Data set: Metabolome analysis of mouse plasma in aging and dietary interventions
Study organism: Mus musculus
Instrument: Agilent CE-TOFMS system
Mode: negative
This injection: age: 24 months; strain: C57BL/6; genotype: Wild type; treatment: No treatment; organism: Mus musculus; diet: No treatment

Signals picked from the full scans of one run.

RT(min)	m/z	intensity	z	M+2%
11.21	118.691	1.7e3	-	-
11.21	118.046	1.7e3	-	-
11.22	59.896	8.2e3	-	-
11.22	60.355	4.9e3	-	-
11.23	60.554	3.6e3	-	-
11.23	60.627	3.3e3	-	-
11.23	94.988	2.1e3	-	-
11.23	61.372	2.0e3	-	-
11.24	61.577	1.7e3	-	-
11.24	106.023	1.7e3	-	-
11.25	118.141	1.9e3	-	-
11.25	121.368	1.8e3	-	-
11.25	121.599	1.7e3	-	-
11.25	61.682	1.7e3	-	-
11.25	61.838	1.5e3	-	-
11.26	120.740	3.1e3	-	-
11.26	152.063	1.9e3	-	-
11.27	60.410	4.5e3	-	-
11.27	120.613	3.4e3	-	-
11.27	60.954	2.5e3	-	-
11.28	60.166	6.8e3	-	-
11.28	142.975	2.6e3	-	-
11.28	118.705	1.7e3	-	-
11.30	60.649	3.3e3	-	-
11.30	120.728	2.9e3	-	-
11.30	129.966	2.3e3	-	-
11.31	92.257	3.7e3	-	-
11.34	94.018	4.2e3	-	-
11.35	77.023	1.4e3	-	-
11.36	123.989	1.9e3	-	-
11.36	61.819	1.4e3	-	-
11.37	131.035	3.4e3	-	-
11.39	60.505	4.0e3	-	-
11.39	121.855	1.4e3	-	-
11.40	60.532	3.7e3	-	-
11.40	194.983	2.5e3	-	-
11.40	92.570	1.6e3	-	-
11.40	62.085	1.3e3	-	-
11.41	60.401	4.5e3	-	-
11.41	96.973	2.8e3	-	-
11.41	60.935	2.4e3	-	-
11.41	121.438	1.8e3	-	-
11.41	61.733	1.4e3	-	-
11.42	60.129	8.8e3	-	-
11.42	60.166	6.8e3	-	-
11.42	120.990	2.4e3	-	-
11.42	124.036	2.2e3	-	-
11.42	121.592	1.6e3	-	-
11.43	94.015	4.2e3	-	-
11.43	144.991	2.3e3	-	-
11.43	94.988	2.1e3	-	-
11.43	61.527	1.7e3	-	-
11.43	61.687	1.6e3	-	-
11.45	60.184	6.8e3	-	-
11.49	106.021	1.9e3	-	-
11.50	59.859	9.0e3	-	-
11.50	92.307	3.2e3	-	-
11.50	118.736	1.7e3	-	-
11.51	58.838	4.1e3	-	-
11.52	120.172	7.1e3	-	-
11.52	121.380	1.9e3	-	-
11.52	123.993	1.8e3	-	-
11.52	61.828	1.4e3	-	-
11.53	60.890	2.6e3	-	-
11.53	120.932	2.3e3	-	-
11.54	58.616	3.5e3	-	-
11.55	120.549	3.5e3	-	-
11.55	60.663	3.3e3	-	-
11.56	194.989	2.7e3	-	-
11.56	91.036	1.8e3	-	-
11.56	77.022	1.7e3	-	-
11.57	60.609	3.5e3	-	-
11.59	92.162	5.8e3	-	-
11.59	62.033	2.5e3	-	-
11.60	120.243	5.5e3	-	-
11.60	144.996	2.2e3	-	-
11.60	123.993	1.9e3	-	-
11.60	118.261	1.9e3	-	-
11.61	121.920	1.4e3	-	-
11.62	121.272	2.1e3	-	-
11.62	61.883	1.4e3	-	-
11.63	117.934	1.3e3	-	-
11.64	59.797	1.0e4	-	-
11.64	94.016	4.5e3	-	-
11.64	120.836	2.8e3	-	-
11.64	152.059	1.8e3	-	-
11.65	92.313	3.4e3	-	-
11.66	94.990	2.4e3	-	-
11.66	150.048	1.6e3	-	-
11.66	121.958	1.4e3	-	-
11.67	121.509	1.7e3	-	-
11.69	60.496	4.2e3	-	-
11.69	123.989	1.8e3	-	-
11.69	121.855	1.3e3	-	-
11.70	118.451	1.9e3	-	-
11.70	118.647	1.7e3	-	-
11.71	59.913	8.2e3	-	-
11.71	60.274	5.4e3	-	-
11.71	118.786	1.5e3	-	-
11.72	94.018	4.0e3	-	-
11.72	152.064	1.7e3	-	-
11.73	77.999	3.8e3	-	-
11.73	120.715	3.1e3	-	-
11.73	120.843	2.5e3	-	-
11.73	118.388	1.8e3	-	-
11.73	117.984	1.7e3	-	-
11.74	194.984	2.5e3	-	-
11.75	60.564	3.7e3	-	-
11.75	122.036	2.5e3	-	-
11.75	118.261	2.0e3	-	-
11.76	120.172	7.1e3	-	-
11.76	120.434	4.3e3	-	-
11.76	92.448	2.3e3	-	-
11.76	118.286	1.9e3	-	-
11.77	119.930	6.6e3	-	-
11.77	682.022	2.5e3	1	-
11.77	61.536	1.8e3	-	-
11.79	92.503	2.0e3	-	-
11.80	121.253	2.2e3	-	-
11.81	61.108	3.7e3	-	-
11.81	124.040	1.8e3	-	-
11.81	118.047	1.8e3	-	-
11.82	92.133	1.0e4	-	-
11.84	124.035	2.0e3	-	-
11.84	117.946	1.4e3	-	-
11.85	58.589	3.4e3	-	-
11.88	60.184	6.7e3	-	-
11.88	120.364	4.4e3	-	-
11.88	120.497	3.9e3	-	-
11.88	58.615	3.4e3	-	-
11.89	94.015	4.8e3	-	-
11.89	118.837	1.5e3	-	-
11.90	119.988	6.0e3	-	-
11.90	120.281	5.0e3	-	-
11.90	60.400	4.6e3	-	-
11.90	120.971	2.2e3	-	-
11.90	121.509	1.5e3	-	-
11.91	60.346	4.9e3	-	-
11.91	61.632	1.9e3	-	-
11.92	59.959	7.2e3	-	-
11.92	124.040	1.9e3	-	-
11.93	119.975	6.1e3	-	-
11.93	58.794	4.2e3	-	-
11.93	91.038	3.0e3	-	-
11.94	683.011	1.6e3	-	-
11.95	58.937	4.7e3	-	-
11.95	118.641	1.7e3	-	-
11.95	106.025	1.5e3	-	-
11.96	60.306	5.2e3	-	-
11.96	61.573	1.9e3	-	-
11.96	61.701	1.6e3	-	-
11.98	119.726	9.8e3	-	-
11.99	121.316	1.9e3	-	-
11.99	61.709	1.7e3	-	-
12.00	92.162	8.4e3	-	-
12.00	682.016	4.0e3	-	-
12.00	61.213	3.0e3	-	-
12.00	63.003	2.6e3	-	-
12.00	121.766	1.4e3	-	-
12.03	77.022	1.4e3	-	-
12.04	60.265	5.9e3	-	-
12.04	60.949	2.5e3	-	-
12.04	121.573	1.7e3	-	-
12.05	58.602	3.5e3	-	-
12.06	92.133	1.0e4	-	-
12.06	60.220	5.9e3	-	-
12.06	92.504	1.9e3	-	-
12.06	106.021	1.5e3	-	-
12.08	94.018	3.9e3	-	-
12.08	120.811	2.6e3	-	-
12.08	194.983	2.5e3	-	-
12.08	121.367	1.9e3	-	-
12.08	123.989	1.6e3	-	-
12.08	118.615	1.6e3	-	-
12.09	58.937	4.6e3	-	-
12.09	92.403	2.6e3	-	-
12.09	61.272	2.4e3	-	-
12.09	118.755	1.5e3	-	-
12.09	92.649	1.5e3	-	-
12.09	61.865	1.5e3	-	-
12.09	121.759	1.4e3	-	-
12.09	89.025	1.3e3	-	-
12.12	61.842	1.4e3	-	-
12.13	58.900	4.2e3	-	-
12.13	61.449	2.0e3	-	-
12.13	123.993	1.8e3	-	-
12.14	120.446	4.0e3	-	-
12.14	121.521	1.7e3	-	-
12.14	118.812	1.5e3	-	-
12.14	117.938	1.4e3	-	-
12.15	120.210	6.6e3	-	-
12.15	58.767	4.4e3	-	-
12.15	61.363	2.0e3	-	-
12.15	124.035	2.0e3	-	-
12.15	118.311	2.0e3	-	-
12.15	61.609	1.7e3	-	-
12.16	120.472	3.9e3	-	-
12.16	60.618	3.6e3	-	-
12.16	209.030	3.0e3	-	-
12.16	120.971	2.2e3	-	-
